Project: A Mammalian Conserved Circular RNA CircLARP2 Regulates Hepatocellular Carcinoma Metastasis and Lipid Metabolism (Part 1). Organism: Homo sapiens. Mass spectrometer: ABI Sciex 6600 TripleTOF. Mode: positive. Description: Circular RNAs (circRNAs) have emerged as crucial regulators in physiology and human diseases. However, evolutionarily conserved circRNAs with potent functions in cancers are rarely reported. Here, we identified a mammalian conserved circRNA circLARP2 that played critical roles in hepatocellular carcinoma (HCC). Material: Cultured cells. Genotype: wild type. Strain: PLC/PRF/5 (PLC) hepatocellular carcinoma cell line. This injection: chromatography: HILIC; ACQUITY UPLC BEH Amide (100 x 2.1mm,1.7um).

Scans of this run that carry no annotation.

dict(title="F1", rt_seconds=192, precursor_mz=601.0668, mz_array=[341.310,313.258,315.261,339.272,344.075], intensity_array=[999,500,500,500,500])

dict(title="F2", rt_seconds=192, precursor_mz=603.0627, mz_array=[265.252,57.066,81.067,104.104,109.099,184.068], intensity_array=[999,500,500,500,500,500])

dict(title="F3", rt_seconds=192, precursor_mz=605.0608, mz_array=[340.039,177.045,285.034,406.193,547.275], intensity_array=[999,500,500,500,500])

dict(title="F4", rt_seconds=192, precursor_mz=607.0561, mz_array=[337.042,338.049,339.058,340.042,341.032,389.054,589.319], intensity_array=[999,999,999,999,999,999,999])

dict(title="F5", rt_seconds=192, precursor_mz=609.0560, mz_array=[312.550,450.024], intensity_array=[999,999])

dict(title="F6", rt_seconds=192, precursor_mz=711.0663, mz_array=[393.044,338.052,391.063,444.046,444.070,336.058,446.039,340.039,389.059,283.052], intensity_array=[999,910,739,484,412,383,351,282,282,141])

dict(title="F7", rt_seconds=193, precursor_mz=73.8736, mz_array=[46.067,44.050,52.009,53.015,40.007,42.034,53.023,41.014,42.008,54.008], intensity_array=[999,725,447,286,201,100,100,50,50,50])

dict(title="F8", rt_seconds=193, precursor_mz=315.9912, mz_array=[120.080,218.975,58.062,70.066,103.050,132.990], intensity_array=[999,666,333,333,333,333])

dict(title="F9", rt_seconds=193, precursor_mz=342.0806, mz_array=[122.988,57.071,71.036,88.063,103.052,131.045,166.065,177.000,211.106,252.051], intensity_array=[999,333,333,333,333,333,333,333,333,333])

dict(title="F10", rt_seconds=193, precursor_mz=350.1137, mz_array=[157.041,174.077,200.047,145.069,173.071,174.090,218.067,262.087,276.111,277.092], intensity_array=[999,999,999,500,500,500,500,500,500,500])

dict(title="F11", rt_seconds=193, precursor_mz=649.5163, mz_array=[67.056,119.086,133.099,147.116,159.115,227.145], intensity_array=[999,999,500,500,500,500])

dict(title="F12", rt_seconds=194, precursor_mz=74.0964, mz_array=[46.065,74.100,44.050,53.016,40.008,40.022,52.006,42.037,54.010,41.012], intensity_array=[999,990,593,376,226,226,226,150,150,75])

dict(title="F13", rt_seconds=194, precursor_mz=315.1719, mz_array=[194.155,67.052,93.071,217.048,218.148], intensity_array=[999,500,500,500,500])

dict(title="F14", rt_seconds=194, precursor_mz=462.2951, mz_array=[282.279,341.004,341.037,44.046], intensity_array=[999,999,999,500])

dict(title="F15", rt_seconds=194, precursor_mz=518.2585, mz_array=[112.892,184.076,264.281,339.275,457.201,262.235,339.303,518.261], intensity_array=[999,999,999,999,999,500,500,500])

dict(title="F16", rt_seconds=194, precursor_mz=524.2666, mz_array=[184.082,524.274,184.063,463.203], intensity_array=[999,999,500,500])

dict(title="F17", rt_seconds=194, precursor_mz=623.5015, mz_array=[623.508,337.275,93.062,125.134,159.108], intensity_array=[999,173,87,87,87])

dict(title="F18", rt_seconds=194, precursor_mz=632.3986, mz_array=[200.105,339.257,89.073,365.182,101.067,277.102,294.137,356.276,356.300,467.325], intensity_array=[999,492,369,369,246,246,246,246,246,246])

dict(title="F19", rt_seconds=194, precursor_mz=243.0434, mz_array=[142.034,82.063,84.055,98.991,98.997,107.070,113.037,69.036,106.063,107.076], intensity_array=[999,500,500,500,500,500,500,250,250,250])

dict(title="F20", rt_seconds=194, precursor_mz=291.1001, mz_array=[170.106,111.026,59.058,110.057,130.027,130.081,139.019,145.031,156.039,200.036], intensity_array=[999,666,333,333,333,333,333,333,333,333])

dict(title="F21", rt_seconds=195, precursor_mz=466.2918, mz_array=[325.262,104.113,184.067,466.287,44.048,254.145,325.295,448.285], intensity_array=[999,666,666,666,333,333,333,333])

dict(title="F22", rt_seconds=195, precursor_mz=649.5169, mz_array=[93.072,119.081,147.120,157.099,184.067,339.293,69.074,79.051,81.066,91.054], intensity_array=[999,999,999,999,999,999,500,500,500,500])

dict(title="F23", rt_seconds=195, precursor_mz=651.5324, mz_array=[651.526,71.089,95.086,109.102,119.084,131.080,267.261,649.515,649.533,67.053], intensity_array=[999,32,32,32,32,32,32,32,32,22])

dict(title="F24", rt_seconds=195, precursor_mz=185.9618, mz_array=[57.032,57.072,70.062,80.045,81.068,84.040,96.044,138.056], intensity_array=[999,999,999,999,999,999,999,999])

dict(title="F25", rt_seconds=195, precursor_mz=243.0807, mz_array=[98.986,142.026,98.997,140.008,140.055,142.042,56.050,57.067,81.061,82.063], intensity_array=[999,999,666,666,666,666,333,333,333,333])

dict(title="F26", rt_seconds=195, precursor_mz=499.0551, mz_array=[181.027,438.217], intensity_array=[999,999])

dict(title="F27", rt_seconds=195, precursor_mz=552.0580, mz_array=[446.044,338.062,393.050,444.061,499.069,71.036,177.033,179.032,230.054,283.040], intensity_array=[999,749,749,749,749,500,500,500,500,500])

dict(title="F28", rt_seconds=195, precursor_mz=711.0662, mz_array=[391.055,338.047,340.049,393.064,444.046,336.055,389.048,446.056,446.036,442.041], intensity_array=[999,812,758,741,580,429,407,391,220,166])

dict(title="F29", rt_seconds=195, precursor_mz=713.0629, mz_array=[338.049,393.055,446.044,340.054,391.055,444.061,336.050,444.046,342.040,395.044], intensity_array=[999,758,512,468,442,393,232,231,186,186])

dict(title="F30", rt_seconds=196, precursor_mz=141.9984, mz_array=[62.006,44.051,96.087], intensity_array=[999,599,200])

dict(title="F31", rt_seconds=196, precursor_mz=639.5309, mz_array=[639.526,353.314,83.087,95.084,133.100,201.166,269.213,341.328,353.282,67.048], intensity_array=[999,228,92,92,92,92,92,92,92,46])

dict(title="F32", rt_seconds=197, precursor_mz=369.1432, mz_array=[136.075,144.079,165.051,170.057,118.061,130.062,147.045,160.074,182.078,110.061], intensity_array=[999,332,332,332,249,166,166,166,166,83])

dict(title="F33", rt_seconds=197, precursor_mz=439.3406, mz_array=[439.342,99.049,71.048,95.084,285.307,387.152], intensity_array=[999,500,250,250,250,250])

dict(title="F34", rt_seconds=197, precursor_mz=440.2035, mz_array=[184.068,422.257,104.103,155.105,71.084,86.093,422.283], intensity_array=[999,103,69,69,34,34,34])

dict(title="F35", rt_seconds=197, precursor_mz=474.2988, mz_array=[179.043,279.223,431.209,456.306,261.217,296.247,135.118,162.023,169.120,233.221], intensity_array=[999,999,999,999,666,666,333,333,333,333])

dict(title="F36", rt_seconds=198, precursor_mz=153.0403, mz_array=[110.042,82.043,83.019,136.005], intensity_array=[999,500,500,500])

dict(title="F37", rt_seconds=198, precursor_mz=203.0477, mz_array=[100.017,130.068,157.080,69.072], intensity_array=[999,999,999,500])

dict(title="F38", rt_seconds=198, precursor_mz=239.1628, mz_array=[45.030,95.081,121.091,132.047], intensity_array=[999,999,999,999])

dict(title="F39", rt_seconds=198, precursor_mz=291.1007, mz_array=[156.046,139.019,200.035,98.059,85.009,111.020,112.022,116.017,145.030,145.041], intensity_array=[999,663,663,498,332,332,332,332,332,332])

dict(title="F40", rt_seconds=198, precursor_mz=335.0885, mz_array=[100.019,98.981,67.040,144.059,162.078,84.040,98.987,104.047,116.067,130.049], intensity_array=[999,335,223,223,223,112,112,112,112,112])

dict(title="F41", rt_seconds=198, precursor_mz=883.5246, mz_array=[623.515,283.011,606.533,283.042,605.547,623.469,623.536,881.484], intensity_array=[999,500,500,250,250,250,250,250])

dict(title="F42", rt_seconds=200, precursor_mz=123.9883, mz_array=[42.035,77.040,83.062,62.006,82.059,107.048], intensity_array=[999,999,999,500,500,500])

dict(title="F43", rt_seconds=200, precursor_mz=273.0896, mz_array=[273.086,273.095,273.163], intensity_array=[999,500,250])

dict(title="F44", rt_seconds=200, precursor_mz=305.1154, mz_array=[170.062,127.021,99.026,126.052,127.030,84.046,95.049,112.069,138.048,153.029], intensity_array=[999,749,500,500,500,250,250,250,250,250])

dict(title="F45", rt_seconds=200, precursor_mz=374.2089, mz_array=[196.169,254.152,237.130,282.163,85.024,85.034,86.095,162.010,196.143,237.139], intensity_array=[999,999,666,666,333,333,333,333,333,333])

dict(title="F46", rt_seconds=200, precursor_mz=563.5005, mz_array=[339.277,339.293,95.086,225.209,549.502,549.529], intensity_array=[999,999,500,500,500,500])

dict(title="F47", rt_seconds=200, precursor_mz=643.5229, mz_array=[603.519,643.519,265.261,81.063,135.107,177.162,265.232,279.246,313.273,339.290], intensity_array=[999,531,78,39,39,39,39,39,39,39])

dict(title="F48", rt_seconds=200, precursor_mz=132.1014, mz_array=[44.047,115.057], intensity_array=[999,999])

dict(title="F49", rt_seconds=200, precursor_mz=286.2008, mz_array=[85.034], intensity_array=[999])

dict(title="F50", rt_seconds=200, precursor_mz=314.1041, mz_array=[104.051,102.053,121.061,133.027,134.060,153.062,181.066,248.113,268.088], intensity_array=[999,500,500,500,500,500,500,500,500])

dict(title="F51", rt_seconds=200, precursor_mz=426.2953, mz_array=[104.107,80.945,268.171,285.240,408.263], intensity_array=[999,200,200,200,200])

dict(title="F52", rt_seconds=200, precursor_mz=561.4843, mz_array=[561.475,561.505,561.335,561.418], intensity_array=[999,666,333,333])

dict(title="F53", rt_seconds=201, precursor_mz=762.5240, mz_array=[577.507,184.061,184.078,352.276,589.493,589.544], intensity_array=[999,46,46,46,46,46])

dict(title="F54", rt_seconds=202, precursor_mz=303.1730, mz_array=[182.148,240.136,240.152,79.050,81.067,137.041,165.121,230.087,258.148,286.159], intensity_array=[999,999,999,500,500,500,500,500,500,500])

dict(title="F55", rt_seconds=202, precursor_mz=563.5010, mz_array=[563.504,251.243,69.071,71.083,81.071,95.077,111.122,211.203,251.226,253.245], intensity_array=[999,312,156,156,156,156,156,156,156,156])

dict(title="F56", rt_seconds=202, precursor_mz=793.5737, mz_array=[184.076,474.570,563.481], intensity_array=[999,999,999])

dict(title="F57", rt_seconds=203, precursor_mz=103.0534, mz_array=[44.051,77.037], intensity_array=[999,500])

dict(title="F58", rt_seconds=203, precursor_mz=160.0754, mz_array=[115.061,117.056,132.084,160.077,105.074,131.075,143.064,143.076,72.080,77.037], intensity_array=[999,799,799,799,400,400,400,400,200,200])

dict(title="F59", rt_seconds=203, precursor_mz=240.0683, mz_array=[151.017,91.045,133.016,135.061], intensity_array=[999,250,250,250])

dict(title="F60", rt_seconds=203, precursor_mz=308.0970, mz_array=[122.995,69.071,78.980,122.983,138.053,219.060,262.083], intensity_array=[999,333,333,333,333,333,333])

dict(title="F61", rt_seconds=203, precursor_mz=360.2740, mz_array=[85.026,60.081,360.276], intensity_array=[999,500,500])

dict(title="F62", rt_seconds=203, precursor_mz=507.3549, mz_array=[184.070,184.084], intensity_array=[999,999])

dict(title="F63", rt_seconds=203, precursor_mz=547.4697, mz_array=[95.088,265.245], intensity_array=[999,999])

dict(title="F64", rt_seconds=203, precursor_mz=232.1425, mz_array=[161.085,160.072,133.084,146.058,119.032,133.074,100.051,115.057,132.068,132.089], intensity_array=[999,171,156,94,62,62,31,31,31,31])

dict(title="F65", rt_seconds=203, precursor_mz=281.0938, mz_array=[100.024,136.059,146.027,118.025,130.062,132.079,132.091,134.089,146.015,159.089], intensity_array=[999,666,666,333,333,333,333,333,333,333])

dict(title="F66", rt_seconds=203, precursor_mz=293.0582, mz_array=[84.047,136.059,218.032,275.042], intensity_array=[999,999,999,999])

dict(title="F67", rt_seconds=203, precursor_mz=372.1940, mz_array=[136.057,269.192,149.131,194.161,252.126,280.125], intensity_array=[999,999,500,500,500,500])

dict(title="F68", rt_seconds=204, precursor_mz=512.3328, mz_array=[104.104,184.080,86.092,112.893,494.305,494.343,60.076,199.031,258.106,329.250], intensity_array=[999,924,205,205,205,205,102,102,102,102])

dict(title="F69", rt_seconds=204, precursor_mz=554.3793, mz_array=[104.108,73.032,88.059,104.097,177.035,179.038,338.057,393.047,393.069,395.041], intensity_array=[999,285,285,285,285,285,285,285,285,285])

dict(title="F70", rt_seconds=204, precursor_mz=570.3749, mz_array=[184.068,371.211,89.059,104.101,280.090], intensity_array=[999,65,33,33,33])

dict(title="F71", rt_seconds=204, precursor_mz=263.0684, mz_array=[136.074,221.126,59.049,100.020,204.114,67.048,72.076,84.075,99.057,102.054], intensity_array=[999,999,666,666,666,333,333,333,333,333])

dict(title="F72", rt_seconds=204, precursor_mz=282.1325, mz_array=[72.080,72.087,137.054,236.127], intensity_array=[999,666,333,333])

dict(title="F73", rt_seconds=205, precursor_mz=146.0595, mz_array=[146.058,72.085,91.050,117.053,118.071,128.051], intensity_array=[999,500,500,500,500,500])

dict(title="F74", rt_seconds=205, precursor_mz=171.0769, mz_array=[55.055,67.053,83.087,84.062,92.057,111.070,128.058], intensity_array=[999,500,500,500,500,500,500])

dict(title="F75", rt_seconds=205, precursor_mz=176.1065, mz_array=[71.067,159.053], intensity_array=[999,999])

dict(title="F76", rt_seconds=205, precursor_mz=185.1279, mz_array=[70.066,97.074,110.086,141.109,185.124,123.087], intensity_array=[999,999,999,999,999,500])

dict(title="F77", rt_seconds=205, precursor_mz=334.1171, mz_array=[67.056,130.046,146.049,261.110], intensity_array=[999,999,999,999])

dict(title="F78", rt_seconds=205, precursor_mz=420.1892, mz_array=[287.035,179.039,200.107,285.046,73.026,88.064,89.071,104.044,166.054,177.037], intensity_array=[999,666,666,666,333,333,333,333,333,333])

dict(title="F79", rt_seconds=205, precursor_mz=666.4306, mz_array=[184.078,666.430,481.388], intensity_array=[999,400,200])

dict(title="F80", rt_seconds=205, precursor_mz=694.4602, mz_array=[184.074,694.463], intensity_array=[999,666])

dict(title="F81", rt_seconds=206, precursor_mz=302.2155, mz_array=[70.063,239.066,274.109,285.202], intensity_array=[999,999,999,999])

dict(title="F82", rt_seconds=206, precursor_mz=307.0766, mz_array=[80.943,96.922,204.042], intensity_array=[999,999,999])

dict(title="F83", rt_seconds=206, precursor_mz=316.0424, mz_array=[130.059,210.057,212.072,213.003,215.044,228.122,241.080,243.037,253.080,258.065], intensity_array=[999,999,999,999,999,999,999,999,999,999])

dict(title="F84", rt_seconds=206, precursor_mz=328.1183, mz_array=[240.104,69.067,119.069,161.046,311.071], intensity_array=[999,500,500,500,500])

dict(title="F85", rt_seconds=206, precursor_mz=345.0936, mz_array=[93.019], intensity_array=[999])

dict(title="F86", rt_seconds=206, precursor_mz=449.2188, mz_array=[70.064,263.130], intensity_array=[999,999])

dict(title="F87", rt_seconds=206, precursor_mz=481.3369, mz_array=[184.066,184.085,176.098], intensity_array=[999,749,250])

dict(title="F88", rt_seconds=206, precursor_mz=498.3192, mz_array=[104.108,96.927,231.101,232.111,250.136,313.265,462.305], intensity_array=[999,333,333,333,333,333,333])

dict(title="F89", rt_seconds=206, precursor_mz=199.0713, mz_array=[55.056,82.062], intensity_array=[999,999])

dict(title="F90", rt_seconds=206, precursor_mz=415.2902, mz_array=[119.083,86.093,70.069,137.048,302.132,119.093,171.114,184.074,245.180,302.146], intensity_array=[999,749,500,500,500,250,250,250,250,250])

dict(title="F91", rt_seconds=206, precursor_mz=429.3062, mz_array=[86.099,132.097,165.089,185.116,199.176,245.171], intensity_array=[999,500,500,500,500,500])

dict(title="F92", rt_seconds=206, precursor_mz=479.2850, mz_array=[249.150,249.165,86.099,277.144,277.153,203.134], intensity_array=[999,999,666,666,666,333])

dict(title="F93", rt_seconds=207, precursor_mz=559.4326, mz_array=[91.051,201.120,559.426], intensity_array=[999,999,999])

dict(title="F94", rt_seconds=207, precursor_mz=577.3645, mz_array=[83.085,95.086,109.105,577.359,69.069,71.087,97.103,107.084,239.227,265.243], intensity_array=[999,999,999,999,666,666,666,666,666,666])

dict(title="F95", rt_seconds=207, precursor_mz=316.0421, mz_array=[253.084,255.116,212.062,227.071,235.066,258.058], intensity_array=[999,999,500,500,500,500])

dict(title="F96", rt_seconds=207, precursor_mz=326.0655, mz_array=[148.028,116.057,76.953,88.018,136.057,150.036,154.082,44.048,59.995,72.076], intensity_array=[999,799,400,400,400,400,400,200,200,200])

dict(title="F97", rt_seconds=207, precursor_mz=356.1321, mz_array=[148.077,194.072,86.097], intensity_array=[999,666,333])

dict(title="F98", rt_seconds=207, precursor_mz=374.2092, mz_array=[196.177,237.134,137.041,237.119,254.165,271.208,86.093,116.013,138.040,213.191], intensity_array=[999,999,666,666,666,666,333,333,333,333])

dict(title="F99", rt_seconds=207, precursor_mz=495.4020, mz_array=[495.402,119.078,137.039], intensity_array=[999,500,500])

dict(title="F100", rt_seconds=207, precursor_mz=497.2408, mz_array=[231.110,104.054,120.083,177.046,221.128,249.125,362.159,81.067,104.064,176.094], intensity_array=[999,666,666,666,666,666,666,333,333,333])
